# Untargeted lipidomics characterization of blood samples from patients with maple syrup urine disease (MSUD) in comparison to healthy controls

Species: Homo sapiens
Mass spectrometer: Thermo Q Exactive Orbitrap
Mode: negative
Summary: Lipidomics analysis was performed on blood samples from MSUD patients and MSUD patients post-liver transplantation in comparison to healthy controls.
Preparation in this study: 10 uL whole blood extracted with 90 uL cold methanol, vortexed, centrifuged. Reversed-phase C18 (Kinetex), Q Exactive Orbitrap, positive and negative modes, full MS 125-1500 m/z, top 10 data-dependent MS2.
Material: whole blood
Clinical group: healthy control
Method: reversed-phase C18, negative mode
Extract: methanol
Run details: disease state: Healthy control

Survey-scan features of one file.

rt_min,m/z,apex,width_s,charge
3.89,155.0703,3.8e4,28,-
3.89,189.0762,3.8e4,7,-
3.89,331.1765,3.8e4,23,-
3.89,247.1187,3.7e4,11,-
3.89,299.1868,3.7e4,4,-
3.89,241.1445,3.4e4,24,-
3.89,551.0329,3.4e4,11,-
3.89,128.0340,3.4e4,4,-
3.89,271.1918,3.2e4,4,-
3.89,313.1299,3.1e4,9,-
3.89,215.1648,3.1e4,3,-
3.89,343.1402,3.1e4,9,-
3.89,175.0603,3.1e4,3,-
3.89,229.0716,3.1e4,22,-
3.89,233.1030,3.0e4,5,-
3.89,681.5317,2.9e4,55,-
3.89,131.0701,2.8e4,4,-
3.89,189.0397,2.6e4,3,-
3.90,946.7718,1.9e5,2,1
3.90,146.9649,1.9e5,11,-
3.90,674.1840,1.7e5,27,-
3.90,972.8969,1.6e5,4,1
3.90,231.0872,1.3e5,11,-
3.90,946.8803,1.3e5,4,1
3.90,165.8364,1.2e5,10,-
3.90,245.1030,1.2e5,14,-
3.90,467.2869,1.0e5,23,-
3.90,267.1717,9.5e4,17,-
3.90,139.0059,8.6e4,60,-
3.90,1169.9357,8.3e4,6,1
3.90,1183.9516,8.3e4,4,1
3.90,443.2426,8.1e4,14,-
3.90,369.3013,8.0e4,49,-
3.90,341.2701,5.8e4,61,-
3.90,931.8000,5.7e4,2,1
3.90,1209.9687,5.5e4,2,-
3.90,328.1839,5.4e4,60,-
3.90,169.0861,5.3e4,28,-
3.90,327.2545,4.8e4,18,-
3.90,311.1501,4.6e4,61,-
3.90,202.9869,4.2e4,9,-
3.90,213.1128,4.0e4,21,-
3.90,265.9471,3.9e4,10,-
3.90,419.1516,3.8e4,8,-
3.90,401.3023,3.7e4,38,-
3.90,313.2388,3.6e4,38,-
3.90,311.1855,3.5e4,38,-
3.90,1223.9827,3.4e4,2,-
3.90,585.3651,3.3e4,30,-
3.90,387.2030,3.3e4,3,-
3.90,239.1289,3.1e4,26,-
3.90,137.0263,3.1e4,11,-
3.90,329.1971,2.7e4,8,-
3.90,413.2215,2.5e4,7,-
3.91,257.2398,1.1e5,67,-
3.91,907.7541,8.1e4,2,1
3.91,277.1846,6.8e4,63,-
3.91,383.3171,6.6e4,66,-
3.91,307.1946,6.6e4,70,-
3.91,166.8343,6.6e4,10,-
3.91,453.3954,5.8e4,49,-
3.91,191.8576,5.7e4,31,-
3.91,397.2267,5.1e4,46,-
3.91,255.2469,5.1e4,44,-
3.91,287.1504,4.6e4,16,-
3.91,794.5471,4.6e4,19,-
3.91,737.5386,4.6e4,31,-
3.91,331.1405,4.1e4,20,-
3.91,162.0615,3.8e4,60,-
3.91,283.1376,3.7e4,57,-
3.91,321.2107,3.7e4,61,-
3.91,470.2619,3.7e4,6,-
3.91,359.1718,3.5e4,22,-
3.91,297.1352,3.4e4,58,-
3.91,199.0607,3.3e4,16,-
3.91,403.1973,3.2e4,17,-
3.91,450.2969,3.0e4,31,-
3.91,255.0877,3.0e4,28,-
3.91,313.1918,2.9e4,21,-
3.91,775.5489,2.9e4,3,-
3.91,217.0713,2.5e4,5,-
3.91,353.2008,8.7e4,63,-
3.91,1197.9670,6.7e4,5,1
3.91,211.9288,6.4e4,14,-
3.91,314.1684,5.3e4,63,-
3.91,821.5693,5.1e4,13,-
3.91,841.5789,4.0e4,24,-
3.91,793.5347,3.6e4,8,-
3.91,788.5481,2.9e4,12,-
3.91,870.6791,2.9e4,7,-
3.91,397.2449,2.8e4,11,-
3.92,945.8103,2.6e5,4,1
3.92,896.7582,1.9e5,2,-
3.92,897.7504,1.4e5,4,1
3.92,974.9106,5.6e4,5,-
3.92,1211.9816,4.9e4,3,1
3.92,473.2185,3.9e4,54,-
3.92,317.1246,3.2e4,20,-
3.92,792.5784,2.9e4,9,-
3.92,443.3017,2.8e4,22,-
3.92,429.2863,2.6e4,9,-
3.93,948.7875,1.8e5,3,1
3.93,295.1374,4.6e4,59,-
3.93,150.0008,6.0e4,66,-
3.93,236.9920,5.9e4,23,-
3.93,1225.9983,3.2e4,2,-
3.93,875.6708,2.9e4,7,-
3.93,199.0065,2.8e4,48,-
3.93,299.0992,2.8e4,4,-
3.94,313.1751,1.2e5,60,-
3.94,183.0118,1.1e5,64,-
3.94,411.3484,6.0e4,60,-
3.94,194.0486,5.0e4,60,-
3.94,819.5513,4.7e4,17,-
3.94,368.3618,4.2e4,27,-
3.94,129.0181,3.7e4,60,-
3.94,665.3561,3.7e4,31,-
3.94,359.0568,3.5e4,5,-
3.94,184.9265,3.3e4,5,-
3.94,343.9953,3.2e4,26,-
3.94,283.2807,3.0e4,17,-
3.94,795.5513,3.0e4,5,-
3.94,812.5417,2.9e4,4,-
3.94,312.2990,2.5e4,24,-
3.94,200.1731,2.5e4,47,-
3.94,373.1871,2.3e4,11,-
3.95,293.1796,2.2e5,63,1
3.95,207.0117,1.6e5,61,-
3.95,159.9746,1.6e5,69,-
3.95,309.1745,1.4e5,66,-
3.95,497.1679,1.2e5,49,1
3.95,189.8607,9.5e4,10,-
3.95,323.1689,9.4e4,61,-
3.95,397.3326,9.4e4,67,-
3.95,425.3641,8.6e4,66,-
3.95,182.9293,6.9e4,8,-
3.95,820.5611,6.1e4,31,-
3.95,255.2219,4.6e4,59,-
3.95,877.6867,4.3e4,9,-
3.95,160.9729,4.1e4,69,-
3.95,147.7897,4.1e4,60,-
3.95,764.5578,3.8e4,17,-
3.95,355.2859,3.6e4,49,-
3.95,200.8583,3.5e4,28,-
3.95,136.0572,3.1e4,59,-
3.95,649.0104,2.5e4,5,-
3.95,418.9742,2.4e4,5,-
3.95,201.9273,2.2e4,45,-
3.95,269.1033,2.2e4,7,-
3.95,270.1685,2.1e4,46,-
3.96,306.2012,1.0e5,53,-
3.96,403.2644,9.4e4,71,-
3.96,417.2115,7.8e4,63,-
3.96,216.8800,7.8e4,49,-
3.96,309.1536,7.6e4,63,-
3.96,353.2171,6.0e4,60,-
3.96,161.9126,4.5e4,19,-
3.96,291.2003,4.0e4,60,-
3.96,874.6666,3.8e4,14,-
3.96,136.0756,3.5e4,32,-
3.96,218.8761,3.5e4,47,-
3.96,953.8588,2.8e4,14,-
3.96,651.3766,2.5e4,17,-
3.96,143.8673,2.4e4,10,-
3.97,549.4239,3.0e4,26,-
3.98,650.1400,3.6e4,32,-
3.98,339.1790,2.5e4,45,-
3.98,726.5453,1.9e4,8,-
3.98,445.3701,3.0e4,3,-
3.99,403.3251,4.0e4,34,-
3.99,627.5207,1.9e4,8,-
4.00,392.3085,3.8e4,26,-
4.00,283.2803,2.4e4,5,-
4.00,239.2017,1.9e4,5,-
4.01,136.8904,9.9e4,27,-
4.01,135.8936,3.5e4,24,-
4.02,520.3517,4.4e4,46,-
4.02,270.2520,3.4e4,45,-
4.02,297.1708,1.8e4,4,-
4.03,534.3550,2.4e4,24,-
4.03,200.0923,1.8e4,3,-
4.05,361.2785,3.1e4,28,-
4.05,236.0783,1.7e5,83,-
4.05,467.4108,3.5e4,46,-
4.05,674.2199,2.4e4,8,-
4.05,561.4379,2.4e4,5,-
4.05,743.5445,2.3e4,12,-
4.05,745.5597,2.1e4,9,-
4.05,269.1395,1.7e4,4,-
4.06,461.3329,3.9e4,45,-
4.06,259.1553,2.0e4,8,-
4.06,197.0814,1.8e4,3,-
4.07,870.6789,1.9e4,3,-
4.07,300.1528,1.9e4,4,-
4.07,613.3962,2.0e4,4,-
4.08,642.5753,2.8e4,30,-
4.08,297.1708,1.9e4,6,-
4.09,585.5290,1.0e5,28,-
4.09,447.1347,4.3e4,60,-
4.09,606.4489,3.6e4,27,-
